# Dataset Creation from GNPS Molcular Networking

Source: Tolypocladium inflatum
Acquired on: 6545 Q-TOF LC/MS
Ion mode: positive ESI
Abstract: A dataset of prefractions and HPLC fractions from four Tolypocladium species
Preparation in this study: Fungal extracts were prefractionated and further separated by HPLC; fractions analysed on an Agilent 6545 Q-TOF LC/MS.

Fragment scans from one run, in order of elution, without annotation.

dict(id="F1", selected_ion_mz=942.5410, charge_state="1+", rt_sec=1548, ions={
    601.5204: 1000,
    623.4958: 878,
    806.5624: 764,
    747.4924: 615,
    86.0976: 513,
    219.1246: 491,
    368.8941: 446,
    502.3319: 428,
    807.5696: 361,
    146.9798: 326,
    330.9201: 291,
    534.2014: 283,
    624.5024: 282,
    70.0648: 273,
    822.5262: 266,
    399.9000: 256,
    531.1665: 251,
    780.5532: 240,
    147.9835: 231,
    520.3326: 230,
    779.3086: 205,
    810.5932: 201,
    603.1750: 200,
    587.2518: 190,
    644.1646: 164,
    777.3915: 151,
    349.9585: 149,
    504.3405: 148
})

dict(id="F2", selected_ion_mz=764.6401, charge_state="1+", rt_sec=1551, ions={
    764.6409: 1000,
    579.5258: 534,
    580.5269: 125,
    578.5200: 108,
    236.1483: 106,
    341.2935: 89,
    89.0594: 53,
    602.5167: 47,
    716.8097: 45,
    120.9660: 43,
    508.2864: 43,
    468.3762: 43,
    100.1191: 39,
    117.0891: 37,
    59.0738: 35,
    577.5228: 32,
    177.1115: 30,
    601.5143: 29,
    491.3701: 27,
    57.0707: 25,
    505.4143: 24,
    721.4551: 23,
    686.8035: 23,
    500.3997: 23,
    436.3497: 21,
    578.4768: 20,
    113.0585: 20,
    86.0965: 20
})

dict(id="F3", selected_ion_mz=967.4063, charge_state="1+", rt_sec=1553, ions={
    967.4083: 1000,
    366.8983: 221,
    330.9228: 79,
    601.5196: 63,
    502.3296: 63,
    886.4323: 47,
    725.3759: 46,
    368.8990: 40,
    941.0825: 39,
    206.0545: 36,
    575.5076: 33,
    86.0976: 32,
    478.3246: 30,
    898.4660: 26,
    886.4799: 26,
    888.4307: 25,
    219.1206: 23,
    814.0013: 20,
    784.5856: 18,
    806.5670: 16,
    775.0643: 14,
    758.5645: 14,
    885.4293: 14,
    689.1478: 13,
    593.2145: 13,
    867.4989: 12,
    623.7963: 12,
    807.8140: 12
})

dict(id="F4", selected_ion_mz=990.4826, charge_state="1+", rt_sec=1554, ions={
    911.4486: 1000,
    909.4483: 914,
    601.5181: 677,
    502.3282: 421,
    910.4525: 405,
    912.4576: 315,
    602.5208: 286,
    504.3449: 249,
    785.5911: 174,
    784.5907: 173,
    184.0742: 146,
    503.3345: 145,
    913.4533: 107,
    603.5271: 104,
    505.3502: 99,
    308.9379: 73,
    611.2437: 52,
    629.1932: 51,
    990.4774: 51,
    612.2463: 46,
    604.5324: 40,
    947.4283: 39,
    610.2430: 39,
    786.5927: 34,
    573.0699: 29,
    629.0790: 26,
    609.2318: 24,
    627.1942: 23
})

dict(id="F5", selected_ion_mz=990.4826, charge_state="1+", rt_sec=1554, ions={
    184.0738: 1000,
    502.3300: 829,
    601.5205: 726,
    504.3443: 320,
    503.3351: 189,
    602.5229: 169,
    784.5838: 139,
    611.2424: 102,
    505.3468: 89,
    69.0716: 64,
    149.1316: 59,
    308.9352: 58,
    785.5966: 48,
    603.5259: 46,
    265.2526: 45,
    93.0699: 38,
    104.1091: 31,
    124.9987: 31,
    612.2536: 30,
    310.9377: 29,
    99.0803: 29,
    247.2394: 28,
    613.2455: 28,
    123.1163: 25,
    86.0967: 25,
    484.9366: 23,
    591.2268: 23,
    263.2375: 22
})

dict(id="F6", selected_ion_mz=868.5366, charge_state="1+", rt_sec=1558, ions={
    868.5343: 1000,
    679.6134: 94,
    328.9909: 91,
    502.3281: 87,
    853.8348: 69,
    586.2732: 63,
    808.5665: 62,
    503.3245: 62,
    763.4517: 56,
    806.5590: 55,
    658.7906: 52,
    504.3398: 50,
    824.4510: 45,
    822.5341: 43,
    81.0701: 37,
    823.3712: 36,
    850.2740: 34,
    377.2388: 32,
    528.2161: 31,
    823.5322: 30,
    682.3288: 28,
    838.4492: 28,
    751.8002: 27,
    823.4424: 24,
    860.0143: 24,
    502.2640: 23,
    577.5228: 23,
    608.1909: 20
})
